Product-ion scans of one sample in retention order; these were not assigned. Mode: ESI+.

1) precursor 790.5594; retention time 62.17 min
184.1622:5444 185.0986:1343 186.1366:465 491.6711:497 494.6722:646 602.8296:674 605.8949:986 606.7896:10000 774.0244:944 774.9325:1108

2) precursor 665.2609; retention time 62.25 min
282.3304:821 552.6118:1156 607.7875:1508 608.6017:10000 609.5973:6267 617.8391:1951 628.7832:771 629.7764:637 646.8456:5805 647.8180:3414

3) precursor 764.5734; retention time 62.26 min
184.2066:1192 467.5528:4202 491.5603:10000 575.6816:3789 579.7502:1071 706.8937:358 729.9233:690 745.9235:595 746.9424:941 747.8783:1102

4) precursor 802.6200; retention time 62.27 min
184.0708:1710 185.0293:309 659.8143:683 660.8669:1232 661.8115:10000 662.7552:208 678.8179:351 784.8904:315

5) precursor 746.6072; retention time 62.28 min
184.1018:4893 364.3636:203 605.0911:355 605.7491:10000 727.9509:304 728.8666:893

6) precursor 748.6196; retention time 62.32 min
184.1072:10000 185.0011:747 605.7710:207 606.8543:330 607.7772:2678 729.9968:345 730.9399:989 731.7817:308

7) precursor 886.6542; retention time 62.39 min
210.2393:10000 246.1606:4246 701.9565:6157 745.9818:1389 775.0142:1138 799.8593:1346 826.9709:1078 855.0610:1570 868.1378:2418 869.1515:5918

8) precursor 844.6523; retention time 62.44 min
104.1077:208 124.9995:627 146.9814:302 184.0731:10000 185.0767:2261 186.0771:1844 187.0807:346 264.2676:249 632.6331:229

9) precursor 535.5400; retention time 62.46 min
123.1453:405 137.0755:453 459.7134:496 477.7285:465 493.7643:720 499.7163:2355 503.7134:344 516.7659:1207 517.7202:10000 518.6321:569

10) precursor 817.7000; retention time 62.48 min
184.1704:10000 185.1681:2197 186.1334:573 632.8727:309 799.9601:1224

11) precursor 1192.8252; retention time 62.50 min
582.6475:2170 706.9511:2715 1025.1709:2797 1030.2318:5170 1031.0554:10000 1133.0747:3774 1146.6989:3056 1161.1154:3039 1174.3375:2190 1175.3895:9575

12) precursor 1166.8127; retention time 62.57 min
526.5175:4059 538.6403:4352 582.4102:4940 680.7397:6291 682.9568:5847 744.5590:4144 828.1470:5386 1071.8895:4029 1131.2588:6562 1149.3723:10000

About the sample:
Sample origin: Homo sapiens
Instrument: LTQ Orbitrap Velos
Preparation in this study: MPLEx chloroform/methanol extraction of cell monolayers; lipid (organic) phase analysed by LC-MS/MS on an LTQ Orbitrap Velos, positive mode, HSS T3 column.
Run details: method: lipidomics LC-MS/MS positive mode, HSS T3 column, LTQ Orbitrap Velos; material: primary human airway epithelial cells; treatment: mock infection; time: 12 h
Project: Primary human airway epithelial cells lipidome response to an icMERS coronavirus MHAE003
